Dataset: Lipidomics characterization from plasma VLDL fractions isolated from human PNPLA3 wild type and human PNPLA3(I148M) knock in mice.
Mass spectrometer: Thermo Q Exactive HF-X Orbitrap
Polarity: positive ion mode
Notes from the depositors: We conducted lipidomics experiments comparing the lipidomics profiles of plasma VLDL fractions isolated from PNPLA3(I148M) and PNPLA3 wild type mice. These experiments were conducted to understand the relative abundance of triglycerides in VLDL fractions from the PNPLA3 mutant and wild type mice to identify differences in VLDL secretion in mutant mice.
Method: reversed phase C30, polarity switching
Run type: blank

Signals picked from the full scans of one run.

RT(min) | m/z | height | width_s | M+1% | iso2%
22.13 | 545.5413 | 2.9e5 | 6 | - | -
22.14 | 201.1597 | 4.9e5 | 35 | - | -
22.14 | 251.1862 | 4.6e5 | 464 | - | -
22.14 | 708.7049 | 3.7e5 | 58 | - | -
22.14 | 1065.1229 | 3.7e5 | 25 | - | -
22.14 | 658.5107 | 3.7e5 | 12 | - | -
22.14 | 947.9131 | 3.2e5 | 7 | - | -
22.14 | 715.7079 | 3.0e5 | 21 | - | -
22.16 | 577.5122 | 4.4e5 | 224 | - | -
22.16 | 652.6423 | 4.2e5 | 178 | - | -
22.16 | 814.7149 | 4.0e5 | 50 | - | -
22.16 | 783.8062 | 3.9e5 | 12 | - | -
22.16 | 743.6781 | 3.8e5 | 9 | - | -
22.16 | 226.0991 | 3.5e5 | 19 | - | -
22.16 | 319.2841 | 3.2e5 | 7 | - | -
22.16 | 751.7560 | 3.1e5 | 5 | - | -
22.16 | 1210.2171 | 2.9e5 | 4 | - | -
22.17 | 209.1535 | 4.0e5 | 10 | - | -
22.17 | 1153.1766 | 4.0e5 | 5 | - | -
22.17 | 635.6152 | 4.0e5 | 14 | - | -
22.17 | 540.4478 | 3.5e5 | 43 | - | -
22.17 | 862.8780 | 3.0e5 | 9 | - | -
22.17 | 550.5406 | 2.7e5 | 7 | - | -
22.19 | 562.5751 | 4.3e5 | 36 | - | -
22.19 | 616.6224 | 4.3e5 | 99 | - | -
22.19 | 517.5096 | 3.5e5 | 24 | - | -
22.19 | 267.2178 | 3.4e5 | 15 | - | -
22.19 | 438.2274 | 3.3e5 | 10 | - | -
22.20 | 873.8800 | 4.9e5 | 34 | - | -
22.20 | 1051.0732 | 4.5e5 | 10 | 78 | -
22.20 | 1023.1052 | 3.6e5 | 20 | - | -
22.20 | 645.6320 | 3.2e5 | 12 | - | -
22.22 | 350.2980 | 4.6e5 | 117 | - | -
22.22 | 494.4767 | 4.4e5 | 48 | - | -
22.22 | 227.2117 | 4.3e5 | 100 | - | -
22.22 | 695.6926 | 3.9e5 | 4 | - | -
22.23 | 253.2021 | 4.5e5 | 335 | - | -
22.23 | 359.1673 | 4.4e5 | 195 | - | -
22.23 | 1072.9426 | 4.4e5 | 103 | - | -
22.23 | 299.1825 | 3.6e5 | 15 | - | -
22.25 | 578.5720 | 3.9e5 | 37 | - | -
22.25 | 205.1447 | 3.7e5 | 32 | - | -
22.25 | 510.4780 | 3.1e5 | 5 | - | -
22.26 | 568.5484 | 4.0e5 | 25 | - | -
22.26 | 215.1254 | 3.3e5 | 19 | - | -
22.27 | 680.6735 | 3.8e5 | 38 | - | -
22.27 | 719.6499 | 3.6e5 | 17 | - | -
22.27 | 736.7367 | 3.2e5 | 5 | - | -
22.29 | 538.5089 | 4.1e5 | 124 | - | -
22.29 | 232.1121 | 3.3e5 | 6 | - | -
22.29 | 775.7945 | 3.2e5 | 11 | - | -
22.29 | 261.1319 | 3.2e5 | 11 | - | -
22.29 | 313.9961 | 2.4e5 | 8 | - | -
22.30 | 331.1723 | 4.2e5 | 30 | - | -
22.30 | 545.5408 | 3.6e5 | 5 | - | -
22.30 | 911.9241 | 3.5e5 | 25 | - | -
22.30 | 212.1492 | 3.3e5 | 6 | - | -
22.30 | 256.1754 | 3.1e5 | 9 | - | -
22.32 | 999.0406 | 4.6e5 | 24 | - | -
22.32 | 976.9997 | 4.1e5 | 11 | - | -
22.32 | 943.9778 | 4.0e5 | 27 | - | -
22.32 | 659.6010 | 3.5e5 | 5 | - | -
22.32 | 983.0409 | 3.4e5 | 11 | - | -
22.32 | 272.9696 | 3.3e5 | 5 | - | -
22.32 | 282.1171 | 3.0e5 | 4 | - | -
22.33 | 224.8295 | 4.9e5 | 21 | - | -
22.33 | 816.8191 | 4.5e5 | 18 | - | -
22.33 | 510.4048 | 4.3e5 | 75 | - | -
22.33 | 512.3011 | 3.6e5 | 40 | - | -
22.33 | 968.9910 | 3.4e5 | 4 | - | -
22.35 | 567.4919 | 4.4e5 | 6 | - | -
22.35 | 899.9086 | 2.7e5 | 5 | - | -
22.36 | 887.9158 | 4.9e5 | 22 | - | -
22.36 | 1156.1518 | 4.1e5 | 18 | - | -
22.36 | 859.8859 | 4.0e5 | 14 | - | -
22.36 | 606.6023 | 3.4e5 | 10 | - | -
22.36 | 290.2336 | 3.1e5 | 14 | - | -
22.38 | 928.9261 | 4.8e5 | 17 | - | -
22.38 | 534.5440 | 3.4e5 | 30 | - | -
22.38 | 579.5534 | 3.4e5 | 30 | - | -
22.38 | 1005.0288 | 3.1e5 | 5 | - | -
22.38 | 680.6383 | 3.1e5 | 8 | - | -
22.38 | 344.2278 | 3.0e5 | 9 | - | -
22.38 | 687.7105 | 2.9e5 | 8 | - | -
22.39 | 229.1991 | 4.6e5 | 139 | - | -
22.39 | 883.8926 | 3.7e5 | 4 | - | -
22.39 | 1211.2188 | 3.5e5 | 10 | - | -
22.41 | 723.5119 | 4.5e5 | 43 | - | -
22.41 | 364.3419 | 4.0e5 | 72 | - | -
22.41 | 630.6382 | 3.8e5 | 14 | - | -
22.41 | 708.7051 | 3.7e5 | 10 | - | -
22.41 | 430.3639 | 3.2e5 | 14 | - | -
22.42 | 451.4510 | 3.4e5 | 3 | - | -
22.42 | 787.8285 | 3.3e5 | 14 | - | -
22.42 | 507.5141 | 3.1e5 | 10 | - | -
22.43 | 723.7230 | 4.4e5 | 42 | - | -
22.45 | 690.6966 | 4.9e5 | 15 | - | -
22.45 | 510.4781 | 3.8e5 | 27 | - | -
22.45 | 730.6573 | 3.2e5 | 11 | - | -
22.45 | 703.7318 | 3.1e5 | 10 | - | -
22.46 | 425.3661 | 3.7e5 | 11 | - | -
22.46 | 556.4426 | 3.4e5 | 7 | - | -
22.46 | 526.5020 | 3.2e5 | 6 | - | -
22.46 | 969.8867 | 3.1e5 | 12 | - | -
22.46 | 686.6549 | 2.9e5 | 40 | - | -
22.48 | 760.2215 | 3.3e5 | 9 | - | -
22.48 | 722.5889 | 3.0e5 | 6 | - | -
22.49 | 972.9507 | 3.6e5 | 3 | - | -
22.49 | 266.1474 | 3.5e5 | 13 | - | -
22.49 | 1033.0611 | 2.8e5 | 7 | - | -
22.51 | 1015.9957 | 4.9e5 | 14 | - | -
22.51 | 1026.0673 | 4.6e5 | 18 | - | -
22.51 | 922.9524 | 4.4e5 | 45 | - | -
22.51 | 255.1814 | 4.3e5 | 27 | - | -
22.51 | 506.5127 | 3.6e5 | 7 | - | -
22.51 | 213.0982 | 3.5e5 | 17 | - | -
22.51 | 895.9279 | 3.5e5 | 7 | - | -
22.51 | 775.6947 | 3.2e5 | 10 | - | -
22.51 | 309.2277 | 3.1e5 | 7 | - | -
22.51 | 944.9211 | 2.8e5 | 6 | - | -
22.52 | 1051.0715 | 4.7e5 | 36 | - | -
22.52 | 739.5989 | 4.6e5 | 24 | - | -
22.52 | 559.5562 | 4.3e5 | 12 | - | -
22.52 | 1079.1025 | 4.2e5 | 18 | - | -
22.52 | 675.7047 | 3.3e5 | 11 | - | -
22.52 | 1121.1833 | 2.7e5 | 6 | - | -
22.54 | 928.9268 | 4.4e5 | 35 | - | -
22.54 | 243.1089 | 3.3e5 | 5 | - | -
22.55 | 834.8462 | 3.9e5 | 6 | - | -
22.55 | 339.0513 | 3.5e5 | 30 | - | -
22.55 | 1181.2065 | 3.5e5 | 11 | - | -
22.56 | 421.3516 | 3.3e5 | 12 | - | -
22.56 | 882.9505 | 3.0e5 | 17 | - | -
22.56 | 267.2177 | 2.9e5 | 16 | - | -
22.56 | 964.9601 | 2.8e5 | 4 | - | -
22.58 | 503.4938 | 4.5e5 | 81 | - | -
22.58 | 551.5215 | 4.0e5 | 13 | - | -
22.58 | 1078.0906 | 3.6e5 | 8 | - | -
22.58 | 535.5459 | 3.6e5 | 10 | - | -
22.58 | 455.3769 | 3.6e5 | 7 | - | -
22.58 | 714.6589 | 3.4e5 | 17 | - | -
22.59 | 695.6927 | 4.4e5 | 33 | - | -
22.59 | 871.8759 | 3.8e5 | 8 | - | -
22.59 | 290.2335 | 2.9e5 | 7 | - | -
22.61 | 1133.2236 | 4.4e5 | 38 | - | -
22.61 | 719.6497 | 4.3e5 | 15 | - | -
22.61 | 231.0933 | 4.0e5 | 10 | - | -
22.61 | 244.1655 | 3.8e5 | 31 | - | -
22.61 | 256.1753 | 3.8e5 | 10 | - | -
22.61 | 261.1324 | 3.5e5 | 5 | - | -
22.61 | 680.6386 | 3.2e5 | 8 | - | -
22.61 | 438.2274 | 3.1e5 | 7 | - | -
22.62 | 270.2425 | 4.6e5 | 274 | - | -
22.62 | 1005.0315 | 4.3e5 | 16 | - | -
22.62 | 1093.1550 | 3.9e5 | 7 | - | -
22.62 | 243.1814 | 3.5e5 | 10 | - | -
22.62 | 1180.2014 | 3.0e5 | 7 | - | -
22.64 | 1036.0798 | 4.9e5 | 44 | - | -
22.64 | 463.4872 | 4.9e5 | 15 | - | -
22.64 | 1211.2169 | 4.6e5 | 11 | - | -
22.64 | 806.8150 | 4.5e5 | 46 | - | -
22.64 | 898.9495 | 4.5e5 | 148 | - | -
22.64 | 722.5890 | 4.1e5 | 9 | - | -
22.64 | 1011.0017 | 3.9e5 | 6 | - | -
22.64 | 479.4824 | 3.9e5 | 31 | - | -
22.64 | 983.0418 | 3.4e5 | 23 | - | -
22.64 | 644.6537 | 3.4e5 | 25 | - | -
22.64 | 579.5533 | 3.4e5 | 6 | - | -
22.64 | 300.2016 | 3.3e5 | 6 | - | -
22.65 | 926.9792 | 4.5e5 | 29 | - | -
22.65 | 815.8590 | 4.5e5 | 38 | - | -
22.65 | 231.1590 | 4.4e5 | 21 | - | -
22.65 | 224.8308 | 4.4e5 | 28 | - | -
22.65 | 562.5749 | 4.1e5 | 10 | - | -
22.65 | 207.1239 | 3.7e5 | 46 | - | -
22.65 | 527.4351 | 3.7e5 | 32 | - | -
22.65 | 1121.1853 | 3.1e5 | 6 | - | -
22.65 | 743.6780 | 3.1e5 | 9 | - | -
22.67 | 363.3103 | 3.7e5 | 23 | - | -
22.67 | 254.1243 | 3.4e5 | 17 | - | -
22.67 | 736.7364 | 3.4e5 | 17 | - | -
22.67 | 209.1536 | 3.3e5 | 16 | - | -
22.68 | 1066.1290 | 4.7e5 | 38 | - | -
22.68 | 766.7198 | 4.6e5 | 4 | - | -
22.68 | 873.8805 | 4.4e5 | 16 | - | -
22.68 | 1156.1540 | 4.4e5 | 9 | - | -
22.68 | 477.4783 | 4.3e5 | 54 | - | -
22.68 | 708.7046 | 4.2e5 | 6 | - | -
22.68 | 811.8375 | 4.1e5 | 15 | - | -
22.68 | 860.7646 | 4.0e5 | 21 | - | -
22.68 | 901.9079 | 3.8e5 | 10 | - | -
22.68 | 507.5144 | 3.7e5 | 10 | - | -
22.68 | 839.8683 | 3.2e5 | 28 | - | -
22.70 | 1000.9835 | 4.9e5 | 96 | - | -
22.70 | 1030.0203 | 4.5e5 | 10 | - | -
22.70 | 1094.1610 | 4.1e5 | 10 | - | -
22.70 | 350.2663 | 4.0e5 | 39 | - | -
22.70 | 214.1298 | 3.8e5 | 30 | - | -
22.70 | 517.5094 | 3.4e5 | 6 | - | -
22.70 | 775.6946 | 3.3e5 | 14 | - | -
22.70 | 540.5166 | 3.3e5 | 10 | - | -
22.71 | 1092.1444 | 4.0e5 | 12 | - | -
22.71 | 624.6112 | 3.8e5 | 8 | - | -
22.71 | 726.6107 | 3.5e5 | 10 | - | -
22.71 | 344.2279 | 3.4e5 | 9 | - | -
22.71 | 844.8487 | 3.4e5 | 6 | - | -
22.71 | 523.4906 | 2.8e5 | 10 | - | -
22.72 | 915.9476 | 4.7e5 | 40 | - | -
22.72 | 215.1255 | 4.5e5 | 17 | - | -
22.72 | 760.2215 | 3.8e5 | 19 | - | -
22.72 | 867.8980 | 3.3e5 | 8 | - | -
22.74 | 999.0421 | 4.1e5 | 5 | - | -
22.75 | 1072.9423 | 4.4e5 | 154 | - | -
22.75 | 494.4772 | 3.8e5 | 16 | - | -
22.75 | 455.3773 | 3.1e5 | 11 | - | -
22.75 | 475.3933 | 3.0e5 | 5 | - | -
22.77 | 224.8276 | 4.2e5 | 5 | - | -
22.77 | 1052.0780 | 4.1e5 | 11 | - | -
22.77 | 843.8908 | 4.1e5 | 28 | - | -
22.77 | 761.6713 | 3.7e5 | 10 | - | -
22.77 | 911.9242 | 3.5e5 | 5 | - | -
22.77 | 421.3519 | 3.4e5 | 5 | - | -
22.77 | 640.5863 | 3.3e5 | 12 | - | -
22.77 | 943.9786 | 3.2e5 | 3 | - | -
22.78 | 255.0853 | 3.9e5 | 24 | - | -
22.80 | 887.9156 | 4.3e5 | 25 | - | -
22.80 | 814.7148 | 3.1e5 | 12 | - | -
22.80 | 204.1173 | 3.1e5 | 10 | - | -
22.81 | 639.6302 | 3.5e5 | 10 | - | -
22.81 | 451.4506 | 3.1e5 | 7 | - | -
22.83 | 213.0981 | 3.9e5 | 25 | - | -
22.83 | 231.1591 | 3.8e5 | 24 | - | -
22.83 | 1027.9130 | 3.7e5 | 10 | - | -
22.83 | 215.0790 | 3.4e5 | 23 | - | -
22.83 | 299.1098 | 3.1e5 | 5 | - | -
22.83 | 831.8563 | 3.0e5 | 15 | - | -
22.83 | 790.7895 | 2.9e5 | 4 | - | -
22.84 | 766.7192 | 3.7e5 | 17 | - | -
22.84 | 882.9501 | 3.4e5 | 27 | - | -
22.84 | 540.4475 | 3.2e5 | 10 | - | -
22.86 | 719.6500 | 3.8e5 | 4 | - | -
22.86 | 1107.1355 | 3.6e5 | 7 | - | -
22.86 | 223.1169 | 3.6e5 | 15 | - | -
22.86 | 680.6737 | 2.9e5 | 10 | - | -
22.88 | 231.1450 | 3.6e5 | 15 | - | -
22.90 | 983.0420 | 4.7e5 | 6 | - | -
22.90 | 896.9362 | 4.2e5 | 60 | - | -
22.90 | 772.6758 | 3.9e5 | 11 | - | -
22.90 | 730.6570 | 3.9e5 | 12 | - | -
22.90 | 579.5529 | 3.8e5 | 10 | - | -
22.90 | 834.8466 | 3.5e5 | 11 | - | -
22.90 | 815.8599 | 3.3e5 | 6 | - | -
22.91 | 1141.1384 | 4.8e5 | 5 | - | -
22.91 | 722.5888 | 4.4e5 | 11 | - | -
22.91 | 685.6958 | 4.2e5 | 45 | - | -
22.91 | 333.1880 | 3.6e5 | 17 | - | -
22.91 | 319.2840 | 2.9e5 | 10 | - | -
22.91 | 475.4623 | 2.8e5 | 7 | - | -
22.91 | 578.5724 | 2.7e5 | 10 | - | -
22.93 | 955.0102 | 3.6e5 | 17 | - | -
22.93 | 1291.9670 | 3.4e5 | 5 | - | -
22.94 | 244.1655 | 3.2e5 | 10 | - | -
22.94 | 618.6377 | 3.0e5 | 8 | - | -
22.94 | 409.3120 | 2.9e5 | 8 | - | -
22.94 | 587.5876 | 2.8e5 | 10 | - | -
22.96 | 1091.1399 | 4.1e5 | 13 | - | -
22.96 | 201.1596 | 4.0e5 | 31 | - | -
22.96 | 664.6447 | 3.9e5 | 46 | - | -
22.96 | 211.1804 | 3.8e5 | 10 | - | -
22.96 | 526.5021 | 3.0e5 | 10 | - | -
22.96 | 644.6533 | 2.9e5 | 10 | - | -
22.97 | 908.8632 | 4.5e5 | 10 | - | -
22.97 | 1027.0720 | 4.0e5 | 23 | - | -
22.97 | 690.6962 | 3.9e5 | 24 | - | -
22.97 | 207.1239 | 3.4e5 | 23 | - | -
22.99 | 224.8278 | 4.6e5 | 27 | - | -
22.99 | 1156.1556 | 4.2e5 | 13 | - | -
22.99 | 739.5726 | 4.1e5 | 10 | - | -
23.00 | 1153.1762 | 4.1e5 | 21 | - | -
23.00 | 359.1673 | 3.9e5 | 23 | - | -
23.00 | 814.7155 | 3.3e5 | 7 | - | -
23.00 | 243.1088 | 3.3e5 | 4 | - | -
23.00 | 202.1379 | 2.7e5 | 9 | - | -
23.00 | 239.1043 | 2.7e5 | 11 | - | -
23.01 | 646.6685 | 4.5e5 | 11 | - | -
23.01 | 1121.1853 | 3.4e5 | 13 | - | -
23.01 | 783.8062 | 3.2e5 | 3 | - | -
23.03 | 1092.1423 | 3.8e5 | 20 | - | -
23.03 | 681.4835 | 3.5e5 | 36 | - | -
23.03 | 1267.1366 | 3.1e5 | 6 | - | -
23.03 | 272.9695 | 2.8e5 | 7 | - | -
23.04 | 229.1991 | 3.8e5 | 50 | - | -
23.04 | 279.1813 | 2.8e5 | 7 | - | -
23.04 | 204.1172 | 2.8e5 | 9 | - | -
23.06 | 355.2817 | 4.2e5 | 35 | - | -
23.06 | 790.7891 | 3.0e5 | 10 | - | -
23.07 | 948.9688 | 4.2e5 | 20 | - | -
23.07 | 748.5254 | 3.7e5 | 39 | - | -
23.07 | 1291.9676 | 3.2e5 | 6 | - | -
23.09 | 911.9243 | 4.5e5 | 16 | - | -
23.09 | 814.7151 | 4.4e5 | 7 | - | -
23.09 | 364.3419 | 4.4e5 | 34 | - | -
23.09 | 762.7599 | 4.3e5 | 11 | - | -
23.09 | 723.7237 | 3.9e5 | 5 | - | -
23.09 | 972.9514 | 3.5e5 | 8 | - | -
23.09 | 1025.0542 | 3.3e5 | 9 | - | -
23.09 | 811.8375 | 3.3e5 | 29 | - | -
23.09 | 559.5564 | 3.3e5 | 17 | - | -
23.10 | 1051.0729 | 4.7e5 | 19 | - | -
23.10 | 1091.1396 | 3.8e5 | 10 | - | -
23.10 | 993.9976 | 3.6e5 | 11 | - | -
23.10 | 233.0785 | 3.2e5 | 12 | - | -
23.10 | 695.6928 | 3.0e5 | 7 | - | -
23.12 | 943.9783 | 4.7e5 | 18 | - | -
23.12 | 730.6571 | 4.6e5 | 6 | - | -
23.12 | 268.1019 | 4.5e5 | 283 | - | -
23.12 | 901.9090 | 3.5e5 | 16 | - | -
23.12 | 639.6302 | 3.2e5 | 17 | - | -
23.12 | 319.2841 | 2.8e5 | 8 | - | -
23.13 | 562.5753 | 3.8e5 | 13 | - | -
23.13 | 1184.1849 | 3.4e5 | 18 | - | -
23.16 | 510.4049 | 4.2e5 | 10 | - | -
23.16 | 1094.1617 | 3.5e5 | 5 | - | -
23.17 | 531.5250 | 3.7e5 | 21 | - | -
23.17 | 421.3516 | 3.5e5 | 8 | - | -
23.17 | 354.3364 | 3.5e5 | 17 | - | -
23.17 | 463.4871 | 3.5e5 | 17 | - | -
23.19 | 507.5142 | 4.5e5 | 22 | - | -
23.19 | 255.1815 | 4.2e5 | 15 | - | -
23.20 | 1023.1052 | 4.7e5 | 80 | - | -
23.20 | 635.6152 | 4.0e5 | 14 | - | -
23.20 | 1120.1745 | 4.0e5 | 16 | - | -
23.20 | 243.1089 | 3.8e5 | 8 | - | -
23.20 | 269.1720 | 3.5e5 | 16 | - | -
23.20 | 685.6961 | 3.4e5 | 6 | - | -
23.20 | 285.1668 | 3.4e5 | 10 | - | -
23.22 | 1015.9957 | 4.5e5 | 8 | - | -
23.22 | 873.8813 | 3.9e5 | 7 | - | -
23.22 | 719.6505 | 3.5e5 | 5 | - | -
23.22 | 290.2336 | 3.3e5 | 6 | - | -
23.22 | 243.1452 | 3.3e5 | 8 | - | -
23.22 | 300.2016 | 3.2e5 | 10 | - | -
23.23 | 645.6302 | 3.4e5 | 8 | - | -
23.23 | 787.8271 | 2.7e5 | 9 | - | -
23.25 | 512.3007 | 3.2e5 | 6 | - | -
23.26 | 226.0990 | 4.0e5 | 36 | - | -
23.26 | 579.5527 | 3.8e5 | 6 | - | -
23.26 | 834.8459 | 3.6e5 | 13 | - | -
23.26 | 859.8857 | 3.6e5 | 6 | - | -
23.26 | 743.6780 | 3.2e5 | 4 | - | -
23.27 | 976.9989 | 4.3e5 | 9 | - | -
23.27 | 1027.0718 | 3.6e5 | 9 | - | -
23.27 | 390.2978 | 3.5e5 | 8 | - | -
23.27 | 455.3773 | 3.4e5 | 10 | - | -
23.27 | 333.1879 | 3.4e5 | 10 | - | -
23.27 | 1122.1923 | 3.0e5 | 7 | - | -
23.27 | 815.8589 | 3.0e5 | 16 | - | -
23.27 | 607.5832 | 2.9e5 | 10 | - | -
23.29 | 704.6920 | 4.7e5 | 51 | - | -
23.29 | 923.9576 | 4.6e5 | 83 | - | -
23.29 | 503.4936 | 4.3e5 | 15 | - | -
23.29 | 1141.1389 | 4.2e5 | 34 | - | -
23.29 | 203.1390 | 3.5e5 | 10 | - | -
23.29 | 211.1803 | 3.4e5 | 4 | - | -
23.29 | 855.7882 | 3.3e5 | 10 | - | -
23.30 | 1064.1119 | 4.1e5 | 33 | - | -
23.30 | 896.9355 | 3.9e5 | 21 | - | -
23.30 | 624.6108 | 3.5e5 | 28 | - | -
23.30 | 895.9266 | 3.3e5 | 13 | - | -
23.30 | 319.2840 | 3.3e5 | 5 | - | -
23.30 | 911.9257 | 3.0e5 | 6 | - | -
23.32 | 294.1547 | 4.9e5 | 199 | - | -
23.32 | 1066.1290 | 4.5e5 | 38 | - | -
23.32 | 527.4349 | 3.4e5 | 45 | - | -
23.32 | 317.1568 | 3.3e5 | 5 | - | -
23.33 | 350.2980 | 4.0e5 | 15 | - | -
23.33 | 1168.1658 | 3.9e5 | 7 | - | -
23.33 | 680.5787 | 3.5e5 | 8 | - | -
23.33 | 244.1654 | 3.2e5 | 18 | - | -
23.35 | 272.9696 | 3.2e5 | 10 | - | -
23.36 | 788.7868 | 3.9e5 | 21 | - | -
23.36 | 309.2277 | 3.3e5 | 27 | - | -
23.38 | 231.1451 | 4.8e5 | 42 | - | -
23.38 | 254.1243 | 3.3e5 | 34 | - | -
23.38 | 1005.0317 | 3.2e5 | 8 | - | -
23.38 | 226.1744 | 2.7e5 | 5 | - | -
23.38 | 1054.1016 | 2.6e5 | 4 | - | -
23.39 | 243.1815 | 4.3e5 | 10 | - | -
23.39 | 1094.1609 | 4.1e5 | 5 | - | -
23.39 | 997.0222 | 3.7e5 | 8 | - | -
23.39 | 311.1439 | 3.5e5 | 15 | - | -
23.42 | 224.8264 | 4.2e5 | 15 | - | -
23.42 | 239.1043 | 3.0e5 | 13 | - | -
23.43 | 1015.9977 | 4.4e5 | 16 | - | -
23.43 | 915.9465 | 3.9e5 | 42 | - | -
23.43 | 207.1238 | 3.6e5 | 34 | - | -
23.43 | 760.2209 | 3.5e5 | 39 | - | -
23.43 | 1058.0519 | 3.5e5 | 10 | - | -
23.43 | 319.2841 | 3.4e5 | 8 | - | -
23.45 | 772.6756 | 3.8e5 | 26 | - | -
